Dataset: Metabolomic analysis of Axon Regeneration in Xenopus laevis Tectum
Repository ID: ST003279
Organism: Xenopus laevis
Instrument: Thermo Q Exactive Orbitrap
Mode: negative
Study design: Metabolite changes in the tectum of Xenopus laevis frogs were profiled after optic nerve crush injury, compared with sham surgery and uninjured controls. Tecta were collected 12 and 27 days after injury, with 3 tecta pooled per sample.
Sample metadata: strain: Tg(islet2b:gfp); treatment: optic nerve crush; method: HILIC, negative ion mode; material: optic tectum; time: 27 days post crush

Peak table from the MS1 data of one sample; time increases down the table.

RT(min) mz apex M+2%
3.75 186.0014 9.2e4 -
3.75 157.8716 8.4e4 -
3.75 260.1407 8.3e4 -
3.75 196.8109 8.1e4 -
3.75 172.0840 7.8e4 -
3.75 172.0922 7.6e4 36
3.75 68.9944 6.7e4 -
3.75 187.1065 6.1e4 -
3.75 146.9378 5.5e4 -
3.75 157.8703 4.9e4 -
3.75 172.0816 3.7e4 -
3.75 135.9700 3.6e4 -
3.75 142.8958 3.3e4 -
3.75 159.8686 3.2e4 -
3.75 185.8652 2.7e4 -
3.75 300.0971 2.7e4 -
3.75 219.0905 2.7e4 -
3.75 173.0937 2.5e4 -
3.75 259.8163 2.5e4 -
3.75 231.9315 2.5e4 -
3.75 197.8026 2.4e4 -
3.75 172.0944 2.4e4 -
3.75 287.1517 1.9e4 -
3.75 195.8056 1.8e4 -
3.75 151.0253 1.7e4 -
3.75 211.8055 1.6e4 -
3.75 114.9887 1.6e4 -
3.75 293.1763 1.4e4 -
3.75 218.0876 1.4e4 -
3.75 173.1077 1.3e4 -
3.75 144.8940 1.2e4 -
3.75 433.2363 1.2e4 -
3.75 128.8771 1.2e4 -
3.75 158.0715 1.2e4 -
3.75 135.0303 1.1e4 -
3.75 161.0714 9.8e3 -
3.75 98.9056 9.6e3 -
3.75 173.0946 8.6e3 -
3.75 226.8011 8.6e3 -
3.75 316.9482 7.8e3 -
3.75 244.8069 7.6e3 -
3.75 215.1318 7.4e3 -
3.75 288.0881 7.3e3 -
3.75 144.0559 7.0e3 -
3.75 180.8117 6.8e3 -
3.75 226.8238 6.8e3 -
3.75 179.8410 6.8e3 -
3.75 87.7235 6.7e3 -
3.75 222.8110 6.5e3 -
3.75 227.1301 6.4e3 -
3.75 210.8837 6.2e3 -
3.75 164.1016 5.9e3 -
3.75 436.0718 5.7e3 -
3.75 498.2631 5.7e3 -
3.75 134.0463 5.6e3 -
3.75 146.0450 5.0e3 -
3.75 248.9733 4.9e3 -
3.75 789.5178 4.9e3 -
3.76 82.9707 1.2e5 -
3.76 144.9909 5.0e4 -
3.76 352.0730 3.7e4 -
3.76 344.9793 3.2e4 -
3.76 172.0806 1.9e4 -
3.76 84.9894 1.4e4 -
3.76 224.9826 1.3e4 -
3.76 177.8649 9.6e3 -
3.76 500.2789 8.2e3 -
3.80 199.7994 7.5e3 -
3.80 226.9783 5.2e3 -
3.82 107.9927 4.4e4 -
3.82 118.0135 2.0e4 -
3.82 102.9557 1.1e4 -
3.82 247.1283 7.6e3 -
3.83 156.0559 4.6e4 -
3.83 159.8686 1.8e4 -
3.83 172.0656 1.3e4 -
3.83 233.1124 6.7e3 -
3.85 167.8360 6.2e3 -
3.89 93.0067 9.5e4 -
3.89 105.0182 7.7e4 -
3.89 196.8110 5.9e4 -
3.89 257.0531 5.5e4 -
3.89 128.9586 4.7e4 -
3.89 524.2787 1.5e4 -
3.89 102.9557 1.5e4 -
3.89 172.1116 8.9e3 -
3.89 179.8411 7.9e3 -
3.90 169.8329 4.9e3 -
3.92 189.9311 4.7e4 -
3.92 180.9726 4.6e4 -
3.92 219.8553 3.8e4 -
3.92 221.8523 3.8e4 -
3.92 248.9608 3.6e4 -
3.92 197.8028 2.6e4 -
3.92 195.8057 1.6e4 -
3.92 159.8781 1.5e4 -
3.92 316.9484 1.5e4 -
3.92 129.9749 1.5e4 -
3.92 172.0262 1.2e4 -
3.92 196.9466 8.6e3 -
3.92 231.0710 6.9e3 -
3.92 172.1168 6.0e3 -
3.92 264.9348 5.4e3 -
3.92 267.9533 5.2e3 -
3.95 107.9927 4.9e4 -
3.95 197.8133 1.4e4 -
3.97 172.0949 1.1e4 -
3.97 218.0884 9.0e3 -
3.97 789.5216 5.8e3 -
3.97 180.9888 5.7e3 -
3.97 115.0026 5.0e3 -
3.99 68.9945 5.0e4 -
4.01 158.8460 1.1e5 -
4.01 157.8716 7.5e4 -
4.01 135.9701 4.4e4 -
4.01 187.1066 4.1e4 -
4.01 172.0640 2.6e4 -
4.01 172.1474 2.0e4 -
4.01 159.8446 1.5e4 -
4.01 192.9284 1.3e4 -
4.01 157.8624 1.2e4 -
4.01 160.8370 8.9e3 -
4.01 387.0785 5.8e3 -
4.02 199.8092 5.3e3 -
4.06 84.9499 9.7e4 -
4.06 158.8459 6.4e4 -
4.06 112.9866 1.6e4 -
4.06 173.0937 1.3e4 -
4.11 156.0561 1.3e5 -
4.11 191.8548 1.1e5 -
4.11 186.0016 1.1e5 -
4.11 159.8689 7.5e4 -
4.11 179.9023 7.2e4 -
4.11 135.9702 7.1e4 -
4.11 305.9638 7.1e4 92
4.11 345.1841 7.0e4 -
4.11 214.8800 6.9e4 -
4.11 157.8705 6.4e4 -
4.11 180.9727 6.0e4 -
4.11 185.8654 5.9e4 -
4.11 178.8151 5.9e4 -
4.11 227.7939 5.7e4 -
4.11 176.8169 5.2e4 -
4.11 228.9941 4.4e4 -
4.11 126.8802 4.1e4 -
4.11 158.9779 3.7e4 -
4.11 298.0969 3.6e4 -
4.11 142.8959 3.6e4 -
4.11 141.8673 3.5e4 -
4.11 224.8269 3.1e4 -
4.11 222.8300 2.9e4 -
4.11 211.8058 2.7e4 -
4.11 273.8277 2.6e4 -
4.11 258.9163 2.5e4 -
4.11 277.1312 2.4e4 -
4.11 263.1155 2.3e4 -
4.11 241.7579 1.9e4 -
4.11 275.8245 1.8e4 -
4.11 249.0997 1.8e4 -
4.11 151.0255 1.7e4 -
4.11 128.8773 1.6e4 -
4.11 118.9299 1.5e4 -
4.11 215.7999 1.5e4 -
4.11 316.9485 1.5e4 -
4.11 210.8238 1.4e4 -
4.11 131.0355 1.3e4 -
4.11 257.9194 1.3e4 -
4.11 318.0877 1.2e4 -
4.11 243.7554 1.2e4 -
4.11 229.7912 1.2e4 -
4.11 144.8929 1.2e4 -
4.11 566.3471 1.2e4 -
4.11 422.2307 1.1e4 -
4.11 265.1483 1.1e4 -
4.11 206.7891 1.1e4 -
4.11 236.0809 1.0e4 -
4.11 178.9037 1.0e4 -
4.11 130.9558 1.0e4 -
4.11 272.0629 1.0e4 -
4.11 789.4860 9.9e3 -
4.11 87.7202 9.9e3 -
4.11 216.8771 9.7e3 -
4.11 180.8132 9.2e3 -
4.11 308.1720 9.2e3 -
4.11 302.0287 9.1e3 -
4.11 178.8798 8.6e3 -
4.11 131.9895 8.4e3 -
4.11 152.9248 7.5e3 -
4.11 170.0716 7.3e3 -
4.11 207.9183 7.1e3 -
4.11 146.8911 7.0e3 -
4.11 834.5302 7.0e3 -
4.11 300.0934 6.9e3 -
4.11 146.9076 5.6e3 -
4.11 205.8417 5.4e3 -
4.11 100.9039 5.3e3 -
4.11 247.8905 4.8e3 -
4.15 107.9927 3.7e4 -
4.15 87.7218 6.0e3 -
4.15 329.1317 5.0e3 -
4.16 137.0081 4.5e4 -
4.16 538.3156 1.0e4 -
4.16 311.1691 9.7e3 -
4.16 179.8618 9.0e3 -
4.16 309.1018 7.1e3 -
4.16 139.8961 6.1e3 -
4.20 157.8720 1.1e5 -
4.20 197.8127 7.5e4 -
4.20 206.0127 6.0e4 -
4.20 223.8497 4.9e4 -
4.20 174.0880 4.6e4 -
4.20 179.8413 4.3e4 -
4.20 172.1481 4.1e4 -
4.20 293.0898 3.6e4 -
4.20 112.9825 3.1e4 -
4.20 129.9935 2.9e4 -
4.20 105.9594 2.8e4 -
4.20 172.0640 2.8e4 -
4.20 240.8556 2.1e4 -
4.20 112.9824 1.9e4 -
4.20 248.8875 1.8e4 -
4.20 148.9494 1.8e4 -
4.20 157.9670 1.7e4 -
4.20 135.9121 1.6e4 -
4.20 288.0882 1.4e4 -
4.20 132.8627 1.3e4 -
4.20 208.0592 1.3e4 -
4.20 140.9120 1.1e4 -
4.20 368.0845 1.1e4 -
4.20 161.0714 1.0e4 -
4.20 438.2439 8.2e3 -
4.20 172.9407 8.1e3 -
4.20 195.7988 6.5e3 -
4.22 164.8385 1.5e4 -
4.22 131.9901 7.6e3 -
4.22 382.1581 4.9e3 -
4.23 84.0079 1.5e4 -
4.23 91.4909 7.7e3 -
4.27 131.0340 9.7e3 -
4.29 386.0752 3.9e4 -
4.29 594.3227 2.8e4 -
4.29 518.0749 5.8e3 -
4.30 223.7985 1.3e5 -
4.30 148.0066 1.3e5 -
4.30 437.6880 1.2e5 -
4.30 232.1092 1.2e5 -
4.30 128.9587 1.1e5 -
4.30 177.8443 1.1e5 -
4.30 236.0960 1.1e5 -
4.30 223.8495 1.1e5 -
4.30 260.1408 1.0e5 -
4.30 203.8442 1.0e5 -
4.30 415.6476 1.0e5 -
4.30 225.7958 9.6e4 -
4.30 179.8416 9.5e4 -
4.30 201.1224 9.2e4 -
4.30 161.8493 9.1e4 -
4.30 127.8964 8.8e4 -
4.30 182.8963 7.8e4 -
4.30 163.8464 7.4e4 -
4.30 409.6569 7.4e4 -
4.30 209.0616 6.5e4 -
4.30 252.1091 6.4e4 -
4.30 328.1285 6.4e4 -
4.30 471.7102 6.4e4 -
4.30 314.1129 6.2e4 -
4.30 467.7162 6.0e4 -
4.30 215.8683 5.8e4 -
4.30 445.6761 5.7e4 -
4.30 253.8271 5.6e4 -
4.30 258.8193 5.0e4 -
4.30 211.8307 4.9e4 -
4.30 157.8624 4.8e4 -
4.30 224.0773 4.7e4 -
4.30 259.0502 4.4e4 -
4.30 182.9882 3.9e4 -
4.30 261.8134 3.8e4 -
4.30 128.8772 3.8e4 -
4.30 417.6448 3.8e4 -
4.30 220.8142 3.7e4 -
4.30 218.8171 3.5e4 -
4.30 159.8688 3.5e4 -
4.30 199.7991 3.5e4 -
4.30 110.9990 3.3e4 -
4.30 181.8370 3.2e4 -
4.30 138.0188 3.2e4 -
4.30 284.0813 3.1e4 -
4.30 162.8345 3.0e4 -
4.30 153.9915 2.8e4 -
4.30 94.9240 2.7e4 -
4.30 249.0996 2.7e4 -
4.30 154.8979 2.6e4 -
4.30 245.9475 2.6e4 -
4.30 164.0043 2.4e4 -
4.30 199.7981 2.3e4 -
4.30 325.1848 2.0e4 -
4.30 158.0717 1.8e4 -
4.30 87.7246 1.7e4 -
4.30 130.0136 1.4e4 -
4.30 452.6802 1.3e4 -
4.30 425.2048 1.2e4 -
4.30 87.7241 1.1e4 -
4.30 258.9849 1.1e4 -
4.30 91.8756 1.0e4 -
4.39 223.8494 1.2e5 -
4.39 177.8442 1.2e5 -
4.39 174.0452 1.1e5 -
4.39 179.8414 8.9e4 -
4.39 215.1381 8.5e4 -
4.39 165.0006 8.2e4 -
4.39 225.7957 7.2e4 -
4.39 469.7131 7.0e4 -
4.39 411.6536 6.9e4 -
4.39 201.1224 6.8e4 -
4.39 180.9725 6.6e4 -
4.39 265.8513 6.1e4 -
4.39 157.8624 5.9e4 -
4.39 92.9269 5.2e4 -
4.39 256.8220 5.0e4 -
4.39 164.9266 4.6e4 -
4.39 467.7158 4.2e4 -
4.39 181.8385 4.0e4 -
4.39 126.9349 3.5e4 -
4.39 789.5400 3.2e4 -
4.39 94.9239 2.8e4 -
4.39 218.0875 2.7e4 -
4.39 127.8691 2.4e4 -
4.39 118.0133 2.3e4 -
4.39 182.0220 1.8e4 -
4.39 635.9087 1.6e4 -
4.39 133.0398 1.4e4 -
4.39 182.8996 1.3e4 -
4.44 789.5322 5.6e4 -
4.44 293.1765 1.4e4 -
4.48 203.8441 1.3e5 -
4.48 163.8464 1.3e5 -
4.48 148.0066 1.3e5 -
4.48 128.9586 1.3e5 -
4.48 443.6787 1.3e5 -
4.48 260.1409 1.3e5 -
4.48 179.8415 1.2e5 -
4.48 305.9637 1.1e5 -
4.48 161.8492 1.1e5 -
4.48 437.6881 1.1e5 -
4.48 250.1118 1.1e5 49
4.48 157.8718 1.1e5 -
4.48 246.1250 1.1e5 -
4.48 212.9789 1.0e5 -
4.48 499.7239 9.8e4 -
4.48 497.7267 9.8e4 -
4.48 88.0028 9.3e4 -
4.48 135.9701 9.0e4 -
4.48 307.9610 8.9e4 -
4.48 413.6505 8.5e4 -
4.48 126.8800 8.3e4 -
4.48 209.0615 8.1e4 -
4.48 211.8307 8.0e4 -
4.48 68.9945 7.9e4 -
4.48 169.8733 7.8e4 -
4.48 469.7131 7.3e4 -
4.48 219.0904 7.2e4 -
4.48 215.8683 7.1e4 -
4.48 328.1283 6.9e4 -
4.48 238.8582 6.4e4 -
4.48 107.9927 5.7e4 -
4.48 501.7205 5.7e4 -
4.48 386.0750 5.6e4 -
4.48 176.0423 5.5e4 -
4.48 495.7299 5.3e4 -
4.48 224.0773 5.2e4 -
4.48 102.9557 5.1e4 -
4.48 128.8770 5.0e4 -
4.48 125.8721 5.0e4 -
4.48 314.1128 5.0e4 -
4.48 270.0655 4.9e4 -
4.48 249.9419 4.9e4 -
4.48 300.0970 4.8e4 -
4.48 105.9594 4.8e4 -
4.48 336.0783 4.7e4 -
4.48 238.0931 4.7e4 -
4.48 267.8484 4.6e4 -
4.48 194.9882 4.0e4 -
4.48 298.0968 3.4e4 -
4.48 213.8027 2.9e4 -
4.48 418.0814 2.6e4 -
4.48 98.0236 2.5e4 -
4.48 87.0076 2.1e4 -
4.48 121.0284 1.9e4 -
4.50 421.2271 5.8e4 -
4.50 87.7298 3.3e4 -
4.50 568.2687 3.2e4 -
4.50 129.0548 3.1e4 -
4.50 225.8971 2.9e4 -
4.50 87.7265 2.8e4 -
4.50 87.7278 2.5e4 -
4.51 170.8719 1.3e4 -
4.51 275.8244 1.1e4 -
4.53 145.0497 2.0e4 -
4.58 107.9927 6.7e4 -
4.60 116.9274 2.7e4 -
